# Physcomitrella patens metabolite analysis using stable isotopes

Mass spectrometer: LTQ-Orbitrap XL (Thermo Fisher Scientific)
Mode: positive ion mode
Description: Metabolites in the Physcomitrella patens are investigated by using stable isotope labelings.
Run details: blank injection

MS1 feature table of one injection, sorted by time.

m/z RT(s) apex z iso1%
147.970 541 2.1e4 - -
1118.723 541 1.8e4 - -
158.955 541 1.7e4 - -
158.950 541 6.3e3 - -
192.061 541 5.9e3 - -
157.993 541 4.8e3 - -
111.522 541 4.7e3 - -
289.237 541 4.7e3 - -
207.985 543 2.5e4 - -
234.947 543 1.4e4 - -
201.005 543 9.5e3 - -
188.630 543 8.1e3 - -
191.947 543 7.0e3 - -
218.060 543 6.6e3 - -
260.924 543 5.7e3 - -
202.029 543 5.3e3 - -
156.976 543 5.3e3 - -
228.967 543 4.9e3 - -
199.013 545 2.6e4 - -
218.982 545 6.3e3 - -
164.998 545 5.9e3 - -
158.947 545 5.0e3 - -
260.045 545 4.9e3 - -
155.003 546 4.1e4 - -
161.998 546 1.1e4 - -
332.120 546 7.3e3 - -
234.943 546 6.7e3 - -
466.817 546 4.6e3 - -
234.959 548 1.8e4 - -
199.991 548 1.5e4 - -
186.981 548 8.1e3 - -
578.815 548 5.1e3 - -
174.976 548 4.6e3 - -
158.000 550 2.2e4 - -
199.984 550 1.8e4 - -
162.956 550 1.4e4 - -
182.982 550 1.4e4 - -
275.938 550 8.4e3 - -
106.992 550 8.2e3 - -
225.951 550 8.2e3 - -
227.978 550 8.1e3 - -
256.998 550 5.3e3 - -
150.457 550 5.3e3 - -
227.989 550 4.7e3 - -
578.534 552 1.2e4 - -
160.957 552 7.6e3 - -
240.039 552 7.4e3 - -
257.034 552 6.8e3 - -
150.521 552 5.4e3 - -
145.966 552 5.4e3 - -
236.009 552 5.3e3 - -
232.039 552 5.1e3 - -
183.982 552 5.0e3 - -
206.006 552 4.6e3 - -
152.477 552 4.6e3 - -
176.032 554 6.3e4 1 16
202.951 554 1.5e4 - -
158.967 554 1.4e4 - -
202.009 554 8.3e3 - -
305.892 554 7.0e3 - -
135.479 554 5.7e3 - -
202.971 554 5.6e3 - -
229.987 554 5.2e3 - -
578.858 554 4.9e3 - -
141.951 554 4.7e3 - -
238.928 555 6.2e3 - -
117.935 555 5.8e3 - -
251.950 555 5.6e3 - -
202.012 557 2.6e4 - -
112.018 557 2.0e4 - -
186.981 557 9.2e3 - -
111.984 557 5.9e3 - -
242.427 557 5.8e3 - -
313.097 557 5.6e3 - -
242.983 557 5.1e3 - -
355.846 559 7.2e3 - -
199.033 559 4.7e3 - -
292.941 561 1.1e4 - -
494.812 561 9.5e3 - -
111.521 561 7.8e3 - -
176.923 561 6.7e3 - -
189.045 561 6.0e3 - -
110.008 561 5.8e3 - -
248.995 561 4.8e3 - -
159.958 563 7.4e3 - -
438.218 563 6.2e3 - -
114.971 563 5.9e3 - -
238.918 563 5.0e3 - -
178.009 566 2.6e4 - -
197.813 566 7.2e3 - -
299.082 566 6.9e3 - -
182.980 566 6.8e3 - -
279.945 566 4.6e3 - -
190.951 568 1.6e4 - -
227.987 568 9.9e3 - -
177.034 568 9.2e3 - -
186.973 568 6.9e3 - -
135.479 568 4.7e3 - -
186.946 570 6.4e3 - -
315.093 570 5.4e3 - -
